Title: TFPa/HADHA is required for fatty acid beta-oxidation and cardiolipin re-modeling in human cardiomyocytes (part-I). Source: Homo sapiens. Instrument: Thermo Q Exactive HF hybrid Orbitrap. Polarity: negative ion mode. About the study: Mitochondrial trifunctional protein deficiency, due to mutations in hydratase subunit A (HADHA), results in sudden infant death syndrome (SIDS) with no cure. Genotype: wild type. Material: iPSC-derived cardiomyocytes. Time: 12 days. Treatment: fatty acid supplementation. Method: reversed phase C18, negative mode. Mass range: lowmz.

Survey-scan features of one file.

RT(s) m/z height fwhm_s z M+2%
347 215.8966 1.6e5 5 - -
348 212.1320 8.1e5 6 - -
348 302.0887 3.3e5 9 - -
348 215.8997 1.3e5 10 - -
348 897.6442 1.1e5 5 - -
348 840.6143 3.7e5 3 1 -
348 830.6289 3.6e5 4 1 -
348 635.5371 2.7e5 4 1 -
348 136.0505 1.2e5 5 - -
348 116.9196 1.2e5 10 - -
349 792.5557 7.7e5 4 1 -
349 584.5263 7.6e5 3 1 -
349 132.0192 5.0e5 81 - -
349 782.5329 3.5e5 3 1 -
349 152.6354 2.9e5 3 - -
349 149.1315 2.6e5 3 - -
349 136.8905 2.3e5 3 - -
349 607.5429 2.2e5 2 - -
349 593.5264 2.2e5 1 - -
349 800.4553 1.9e5 4 1 -
349 149.1352 1.6e5 3 - -
349 152.6392 1.6e5 4 - -
349 212.0975 1.5e5 6 - -
349 171.1381 1.4e5 5 - -
349 465.3255 1.3e5 2 - -
349 212.9265 1.8e5 5 - -
349 473.2826 1.3e5 2 - -
349 175.1369 1.2e5 5 - -
350 212.0212 4.7e5 2 1 -
350 175.1322 2.5e5 4 - -
350 135.0348 1.9e5 3 - -
350 159.9779 1.3e5 9 - -
350 212.1348 4.4e5 5 - -
350 601.5169 1.6e5 4 - -
350 304.2479 1.6e5 7 - -
351 211.2271 1.8e5 5 - -
351 750.1573 1.5e5 3 - -
352 187.8924 1.9e5 4 - -
352 750.9071 1.2e5 4 - -
352 115.9195 8.0e5 10 - -
352 134.8935 7.7e5 4 - -
352 187.6362 7.6e5 4 - -
352 850.4715 6.5e5 5 1 -
352 159.9746 4.6e5 10 - -
352 116.9273 4.6e5 9 - -
352 101.9325 4.1e5 8 - -
352 187.6416 4.0e5 4 2 -
352 187.8871 3.8e5 4 - -
352 394.2631 3.7e5 6 - -
352 139.0059 3.7e5 8 - -
352 676.5295 2.8e5 5 1 -
352 325.1842 2.6e5 7 - -
352 156.9800 2.3e5 7 - -
352 114.9350 2.0e5 2 - -
352 813.5419 1.9e5 3 1 -
352 592.5315 1.9e5 2 - -
352 935.5968 1.4e5 3 - -
352 160.9729 1.4e5 8 - -
352 1082.8211 1.3e5 3 - -
352 751.9173 1.2e5 2 - -
353 212.1293 8.0e5 7 - -
353 311.1688 1.8e5 9 - -
353 339.2000 1.5e5 8 - -
354 818.5334 2.2e5 7 - -
354 294.1795 1.5e5 12 - -
354 369.2411 1.5e5 7 - -
354 832.5490 4.2e5 6 1 -
354 882.6246 2.1e5 4 1 -
354 765.5649 1.3e5 3 - -
355 896.6404 7.7e5 4 1 27
355 212.1336 6.8e5 3 - -
355 870.6242 4.2e5 3 1 -
355 856.6081 2.0e5 3 - -
355 383.1746 1.9e5 16 - -
355 114.9350 1.8e5 2 - -
355 212.0204 6.4e5 4 - -
355 703.5482 5.2e5 4 1 -
355 367.2440 3.6e5 11 1 -
355 843.6608 2.9e5 4 1 -
355 709.5207 2.7e5 3 1 -
355 808.5503 1.8e5 3 1 -
355 841.5797 1.2e5 4 - -
356 803.6298 6.1e5 4 1 21
356 612.5324 4.0e5 4 1 -
356 585.5132 2.7e5 3 1 -
356 279.2330 1.8e5 12 - -
357 902.6126 1.5e5 3 1 -
357 888.5958 1.9e5 4 1 -
357 212.0934 2.3e5 9 - -
357 105.0446 1.4e5 6 - -
358 122.0348 1.7e5 8 - -
358 120.0555 3.9e5 36 - -
358 212.9278 1.9e5 7 - -
359 212.1335 7.3e5 3 1 -
359 855.6642 5.5e5 4 1 9
359 212.0143 4.2e5 5 - -
359 778.5750 3.5e5 4 1 -
359 754.5668 2.8e5 4 - -
359 854.6291 2.3e5 4 - -
360 764.5602 3.4e5 4 1 -
360 212.0651 8.8e5 9 - -
360 843.6614 3.1e5 5 1 -
360 171.1018 1.5e5 8 - -
361 797.5813 3.4e5 4 - -
361 835.6179 1.6e5 4 - -
361 508.3766 1.3e5 2 - -
361 876.5752 1.2e5 5 - -
361 114.9350 2.1e5 11 - -
361 823.5833 1.2e5 7 - -
362 212.0557 2.5e5 10 - -
362 612.5328 5.0e5 5 1 -
362 585.5135 4.1e5 4 1 28
362 928.6278 3.3e5 5 1 -
362 577.4148 3.2e5 7 1 -
362 619.4620 2.8e5 5 1 -
362 599.4905 2.6e5 4 - -
362 549.5373 2.4e5 3 - -
362 434.3384 2.4e5 7 - -
362 606.5472 2.1e5 3 - -
362 211.6562 2.1e5 4 - -
362 709.5202 2.0e5 3 1 -
362 772.5873 1.7e5 4 1 -
362 915.6160 1.6e5 4 - -
362 155.0703 1.5e5 9 - -
362 156.0557 1.5e5 19 - -
362 198.6431 1.4e5 4 - -
362 824.5795 1.4e5 5 - -
362 563.3993 1.3e5 6 - -
362 192.1393 1.2e5 3 - -
363 135.0347 1.7e5 5 - -
363 241.0562 1.6e5 3 - -
363 341.1277 1.4e5 5 - -
363 715.5482 1.2e5 4 - -
363 165.0399 7.2e5 4 - -
363 313.0785 4.9e5 4 - -
363 914.6115 2.4e5 7 - -
363 822.5795 2.3e5 6 - -
363 211.2300 2.1e5 4 - -
363 212.9241 2.0e5 4 - -
363 240.0584 1.9e5 3 - -
364 118.0035 1.8e5 40 - -
364 223.0278 4.4e5 4 - -
365 410.4087 3.7e5 4 1 -
365 873.6436 3.5e5 6 - -
365 661.5057 8.7e5 5 - -
367 776.5610 7.1e5 4 1 -
367 872.6401 6.1e5 7 - -
367 800.5439 4.7e5 4 1 -
367 662.5090 4.3e5 5 - -
367 568.5314 3.6e5 5 1 -
367 858.6227 2.7e5 6 1 -
367 786.5287 2.5e5 3 1 -
367 146.9649 2.0e5 3 - -
367 118.0398 4.3e5 52 - -
367 582.5471 3.2e5 5 - -
367 856.6447 2.1e5 4 1 -
367 583.5505 2.0e5 3 - -
367 107.0238 1.9e5 72 - -
368 212.0481 1.4e5 4 - -
368 212.0523 1.2e5 7 - -
368 834.5648 2.0e5 6 - -
368 338.1976 1.4e5 3 - -
368 829.5332 1.3e5 1 - -
368 136.8906 1.2e5 5 - -
369 688.5246 3.7e5 4 1 -
369 148.0506 1.7e5 60 - -
369 272.0961 1.7e5 24 - -
369 152.6354 1.5e5 4 - -
369 212.0146 4.5e5 7 - -
369 880.6445 1.8e5 5 - -
369 156.1394 1.6e5 4 - -
369 820.5485 1.2e5 7 1 -
370 564.5357 9.9e5 4 1 -
370 212.0172 8.6e5 27 - -
370 687.5212 7.8e5 5 - -
370 625.5057 2.7e5 6 1 -
370 714.5445 2.4e5 6 1 -
370 155.0704 1.5e5 4 - -
370 255.0726 1.4e5 8 - -
370 344.1354 9.1e5 31 1 -
370 826.5592 6.0e5 6 1 -
370 186.1388 3.0e5 4 - -
370 325.1842 2.4e5 19 - -
370 420.3229 2.2e5 12 - -
370 286.1116 2.2e5 18 - -
370 211.2276 1.8e5 3 - -
370 212.9264 1.7e5 4 - -
370 186.1441 1.6e5 5 - -
370 294.1794 1.5e5 6 - -
370 256.0829 1.4e5 3 - -
370 611.4890 1.4e5 6 - -
370 269.2123 1.3e5 7 - -
370 186.3898 1.3e5 4 - -
370 802.5155 1.2e5 7 - -
370 604.5173 1.2e5 4 - -
371 812.5443 4.2e5 5 1 23
371 134.8935 3.9e5 6 - -
371 844.6072 3.7e5 9 - -
371 844.4821 1.9e5 4 1 -
371 619.4623 1.8e5 7 - -
371 649.5534 1.5e5 2 - -
371 697.4364 1.4e5 4 1 -
371 369.1588 1.3e5 6 - -
371 870.6241 1.2e5 4 - -
371 417.3224 1.7e5 26 - -
371 212.0967 1.6e5 6 - -
371 473.2824 1.3e5 2 - -
371 379.2688 1.2e5 7 - -
372 302.0886 2.9e5 22 - -
372 782.5718 2.0e5 3 1 -
372 146.0237 1.2e5 3 - -
372 114.9350 2.3e5 2 - -
372 845.6119 1.6e5 8 - -
373 208.3532 1.6e5 6 - -
373 215.8964 1.6e5 8 - -
374 637.5057 8.3e5 4 1 10
374 820.5879 3.4e5 5 1 -
374 106.0398 4.7e5 58 - -
374 212.0590 4.3e5 54 - -
374 627.4769 2.1e5 2 - -
374 750.5416 2.0e5 5 1 -
374 220.0197 1.4e5 4 - -
374 857.6768 1.2e5 3 1 -
374 212.0203 7.2e5 5 - -
374 889.7035 3.5e5 4 1 -
374 636.5579 2.7e5 5 1 -
374 804.6165 2.3e5 4 - -
374 626.5276 2.2e5 5 - -
374 852.5757 1.2e5 3 - -
375 331.2675 2.4e5 7 1 -
376 146.9649 5.9e5 5 - -
376 159.9746 5.6e5 27 - -
376 394.2631 4.1e5 12 1 -
376 139.0059 3.5e5 17 - -
376 650.5738 2.7e5 5 1 -
376 842.6303 1.8e5 3 1 -
376 790.5982 1.7e5 4 1 -
376 875.6875 1.3e5 4 - -
376 367.2441 8.6e5 10 1 36
376 115.9195 7.2e5 13 - -
376 794.5715 4.7e5 8 1 -
376 755.5802 3.3e5 3 1 -
376 653.5503 2.3e5 5 1 -
376 676.5893 2.1e5 3 1 -
376 208.3501 1.4e5 8 - -
376 653.4936 1.3e5 2 - -
376 882.6604 1.3e5 3 1 -
376 481.3309 1.3e5 3 - -
377 677.5369 9.5e5 5 1 8
377 279.2329 1.8e5 19 - -
377 805.6208 1.5e5 4 - -
377 508.3498 1.2e5 5 - -
377 664.5252 3.1e5 4 - -
377 836.5360 2.5e5 6 - -
377 156.9800 2.4e5 17 - -
377 662.5743 1.4e5 4 1 -
378 133.0509 1.4e5 3 - -
378 144.0556 3.0e5 36 - -
378 136.8905 1.2e5 4 - -
379 663.5215 7.4e5 5 - -
379 134.8935 4.5e5 5 - -
379 846.5643 3.3e5 6 1 14
379 194.6441 2.0e5 5 - -
379 878.5028 1.9e5 3 1 -
379 114.9350 1.7e5 9 - -
379 816.6141 1.4e5 5 - -
379 665.5281 1.1e5 3 - -
379 860.5799 6.4e5 7 1 7
379 493.3592 1.8e5 7 1 -
379 135.0347 1.7e5 15 - -
379 473.2826 1.3e5 3 - -
380 212.0155 6.6e5 4 - -
380 830.6296 3.7e5 6 1 -
380 211.2261 1.4e5 6 - -
380 171.0665 1.3e5 10 - -
381 702.6050 2.2e5 3 1 -
381 688.5887 2.0e5 4 1 -
381 837.5394 1.5e5 5 - -
381 145.0508 2.1e5 5 - -
381 863.5566 1.4e5 6 - -
381 212.1337 5.6e5 2 - -
381 119.0239 3.1e5 39 - -
381 804.5923 1.2e5 3 - -
382 792.6138 4.9e5 4 1 10
382 1192.7945 2.4e5 4 - -
382 681.4881 1.6e5 5 - -
382 158.9381 1.5e5 2 - -
382 136.0505 1.4e5 3 - -
382 157.0861 1.3e5 3 - -
382 648.5683 5.1e5 5 1 -
382 152.3894 5.0e5 5 - -
382 155.8933 4.9e5 5 - -
382 721.5414 2.9e5 3 1 -
382 898.6551 2.9e5 4 1 -
382 155.8973 2.6e5 5 - -
382 152.3933 2.5e5 5 - -
382 156.1442 2.0e5 5 - -
382 152.6403 2.0e5 5 - -
382 884.6400 1.9e5 3 - -
382 1132.7732 1.7e5 2 - -
382 655.5639 1.7e5 4 - -
382 647.5853 1.6e5 4 - -
382 156.6371 1.3e5 5 - -
383 212.0865 1.0e6 51 - -
383 639.5682 1.5e5 3 - -
383 637.5533 1.4e5 5 - -
383 664.5644 2.0e5 5 1 -
383 1193.7971 1.7e5 4 - -
383 211.2295 1.6e5 4 - -
383 146.0349 1.4e5 4 - -
383 149.8825 1.2e5 4 - -
383 633.5716 1.2e5 4 - -
384 133.0396 1.6e5 4 - -
384 403.3066 1.5e5 4 - -
384 212.9280 1.4e5 5 - -
384 623.6218 1.8e5 3 - -
385 212.0208 6.5e5 7 - -
385 1166.7782 1.1e5 4 1 -
385 529.4628 8.2e5 4 1 -
385 770.5328 2.1e5 4 1 -
385 135.0348 1.8e5 88 - -
385 304.2439 1.4e5 6 - -
385 215.0093 1.3e5 4 - -
385 784.5482 3.3e5 3 1 -
385 832.6448 2.4e5 4 1 -
386 120.0555 4.3e5 59 - -
386 114.9350 2.1e5 4 - -
386 819.6370 1.3e5 4 - -
386 109.0395 3.8e5 56 - -
386 212.0968 1.7e5 6 - -
387 367.2441 1.0e6 7 1 34
387 116.9273 6.6e5 21 - -
387 394.2631 6.1e5 6 - -
387 118.0399 4.7e5 39 - -
387 689.5372 2.2e5 3 - -
387 787.5232 1.5e5 4 - -
387 878.5516 1.5e5 4 - -
387 481.3310 1.3e5 6 - -
387 155.0704 1.2e5 2 - -
387 791.5575 1.2e5 4 - -
387 132.0556 3.2e5 187 - -
387 156.9800 2.7e5 8 - -
388 211.2289 2.1e5 4 - -
388 212.9253 1.9e5 4 - -
388 115.9195 8.4e5 12 - -
388 139.0059 4.3e5 7 - -
388 146.9649 4.2e5 6 - -
388 813.5412 1.9e5 6 - -
388 160.9729 1.6e5 6 - -
388 311.1687 1.4e5 5 - -
389 810.5644 7.3e5 5 1 6
389 134.8935 3.6e5 4 - -
389 469.4262 2.3e5 4 1 -
389 786.5214 2.3e5 6 - -
389 122.0347 2.1e5 14 - -
389 473.2828 1.7e5 4 - -
389 102.9307 1.7e5 6 - -
389 345.1376 1.6e5 12 - -
389 182.1402 1.5e5 4 - -
389 766.5770 1.4e5 5 1 -
389 136.8906 1.2e5 2 - -
389 130.0399 3.9e5 68 - -
389 493.3575 2.0e5 6 1 -
390 804.5926 3.5e5 6 - -
390 635.5743 2.0e5 4 - -
390 359.1533 1.7e5 14 - -
390 420.3227 1.4e5 11 - -
390 255.0727 1.3e5 8 - -
390 621.5581 1.2e5 4 - -
390 878.5924 2.1e5 3 - -
390 886.7011 1.3e5 4 - -
390 612.5584 1.3e5 4 - -
391 805.5945 1.5e5 5 - -
391 563.3994 1.1e5 4 - -
391 272.0962 1.7e5 17 - -
391 605.4467 1.2e5 8 - -
392 822.6032 1.8e5 5 - -
392 226.0904 1.3e5 9 - -
393 704.5601 8.2e5 6 1 6
393 797.6540 4.1e5 4 1 13
393 847.6447 3.4e5 6 - -
393 939.6798 3.3e5 6 - -
393 953.6951 2.9e5 5 1 -
393 282.2521 1.6e5 5 - -
393 619.4622 1.3e5 10 - -
393 217.9232 1.2e5 4 - -
393 267.2330 1.2e5 5 - -
393 659.5265 8.6e5 4 1 11
393 645.5104 5.0e5 4 1 -
393 848.6483 3.4e5 7 - -
393 689.5371 3.1e5 6 1 24
393 123.0552 1.2e5 11 - -
393 726.5819 1.2e5 3 - -
394 331.2675 4.5e5 13 - -
394 165.0400 4.3e5 4 - -
394 416.2840 1.8e5 6 - -
394 212.9244 1.7e5 6 - -
394 211.2296 1.7e5 5 - -
394 925.6650 1.2e5 7 - -
394 313.0785 5.6e5 4 - -
